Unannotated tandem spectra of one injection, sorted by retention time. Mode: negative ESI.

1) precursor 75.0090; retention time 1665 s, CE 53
**+++ (30-100%)** 75.0090
**+ (0-10%)** 51.7518 58.4538 59.6789 68.1045 71.3915

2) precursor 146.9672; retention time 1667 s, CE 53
**+++ (30-100%)** 61.9884

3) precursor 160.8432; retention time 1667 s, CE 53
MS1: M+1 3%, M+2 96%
**+++ (30-100%)** 160.8434
**+ (0-10%)** 72.0836 91.9913 115.8761

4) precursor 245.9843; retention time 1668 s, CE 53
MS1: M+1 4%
**+++ (30-100%)** 61.9884
**+ (0-10%)** 68.9958

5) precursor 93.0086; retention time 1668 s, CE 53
**+++ (30-100%)** 64.0071 65.0146 93.0104
**++ (10-30%)** 90.0489

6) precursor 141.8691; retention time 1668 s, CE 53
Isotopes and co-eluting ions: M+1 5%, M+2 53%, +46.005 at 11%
**+++ (30-100%)** 51.9285 55.2173 61.6197 65.7730 91.9920 129.3741 141.8694

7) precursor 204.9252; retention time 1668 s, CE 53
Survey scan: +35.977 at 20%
**+++ (30-100%)** 61.9883
**+ (0-10%)** 51.8706 53.6873 61.4601 71.2993 75.6419 86.8384 91.9901 98.6490 110.2543 119.7201 119.9481 146.3624 191.4268

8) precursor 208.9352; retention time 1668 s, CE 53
**+++ (30-100%)** 52.0939 60.0533 60.8974 72.4955 84.4564 85.8294 92.3129 100.6985 134.3073 153.3966

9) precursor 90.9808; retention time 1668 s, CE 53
**+++ (30-100%)** 53.0081 55.3203 61.5113 71.7741 76.2327

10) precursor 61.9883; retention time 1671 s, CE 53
**+++ (30-100%)** 61.9883

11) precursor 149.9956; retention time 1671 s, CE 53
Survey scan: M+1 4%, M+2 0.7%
**+++ (30-100%)** 82.9132 106.0063 148.1730 149.9962

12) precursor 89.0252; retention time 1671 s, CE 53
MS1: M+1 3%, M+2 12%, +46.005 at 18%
**+++ (30-100%)** 89.0252
**+ (0-10%)** 51.1204 51.7480 62.7014 65.4788 71.0141 74.7134 85.9214

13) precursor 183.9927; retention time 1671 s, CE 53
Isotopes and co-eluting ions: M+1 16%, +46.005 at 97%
**+++ (30-100%)** 68.9958 69.9992
**++ (10-30%)** 113.9902
**+ (0-10%)** 57.9756 75.9608 91.9926 112.9871 164.1274

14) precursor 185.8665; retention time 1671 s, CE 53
**+++ (30-100%)** 61.9884 139.8742 157.8843
**+ (0-10%)** 57.9758 163.1922

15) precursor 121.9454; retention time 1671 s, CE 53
**+++ (30-100%)** 61.9883
**+ (0-10%)** 71.9266 75.0383 91.9909 94.0307

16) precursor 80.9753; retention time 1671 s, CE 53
**+++ (30-100%)** 57.9473 57.9901 64.7575 74.9598

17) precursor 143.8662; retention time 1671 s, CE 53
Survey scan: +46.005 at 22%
**+++ (30-100%)** 55.9349 83.3129 117.7251 128.3880

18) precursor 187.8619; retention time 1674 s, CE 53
**+++ (30-100%)** 61.9883 141.8694 159.8800
**+ (0-10%)** 187.8622

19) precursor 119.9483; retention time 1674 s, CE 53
**+++ (30-100%)** 61.9884
**+ (0-10%)** 91.9912

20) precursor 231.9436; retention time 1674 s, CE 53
**+++ (30-100%)** 61.9884
**++ (10-30%)** 99.9271
**+ (0-10%)** 91.9929 94.0554 115.9225 139.1028 146.9677

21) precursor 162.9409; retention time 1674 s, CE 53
**+++ (30-100%)** 61.9883
**+ (0-10%)** 57.4531 57.7381 68.5030 72.7415 80.7983 99.3884 118.9942 122.5210 123.4276

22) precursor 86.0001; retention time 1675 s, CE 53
**+++ (30-100%)** 63.9192

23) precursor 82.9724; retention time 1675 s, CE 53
**+++ (30-100%)** 50.7594 57.6279 62.3249 64.8509

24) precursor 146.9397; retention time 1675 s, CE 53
**+++ (30-100%)** 61.9883

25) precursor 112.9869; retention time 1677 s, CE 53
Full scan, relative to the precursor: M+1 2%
**+++ (30-100%)** 68.9958
**+ (0-10%)** 112.9871

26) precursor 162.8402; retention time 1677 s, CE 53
**+++ (30-100%)** 162.8405
**++ (10-30%)** 61.9883
**+ (0-10%)** 76.0456 78.8945 91.9918 144.8800

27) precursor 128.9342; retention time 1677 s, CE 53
**+++ (30-100%)** 84.9437
**++ (10-30%)** 74.2566 91.9900 117.0639
**+ (0-10%)** 53.3719 57.8598

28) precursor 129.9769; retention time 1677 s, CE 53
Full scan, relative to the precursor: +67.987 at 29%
**+++ (30-100%)** 61.9884
**+ (0-10%)** 59.9141 62.9113 97.0529

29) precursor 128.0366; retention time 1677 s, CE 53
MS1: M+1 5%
**+++ (30-100%)** 75.9209 91.9917 128.0368
**++ (10-30%)** 51.4012 88.4044 108.7576

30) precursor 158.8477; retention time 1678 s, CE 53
**+++ (30-100%)** 91.9893 158.8481
**++ (10-30%)** 55.9737 68.9962 73.0223 87.9549

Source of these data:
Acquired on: Thermo Q Exactive Orbitrap
Study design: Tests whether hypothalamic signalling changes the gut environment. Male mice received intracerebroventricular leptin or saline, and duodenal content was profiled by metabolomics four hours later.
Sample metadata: run type: pooled QC; treatment group: Quality Control; chromatography: HILIC; Merck SeQuant ZIC-HILIC (150 x 2.1 mm, 5 µm); material: Duodenum; sample source: Quality Control
Project: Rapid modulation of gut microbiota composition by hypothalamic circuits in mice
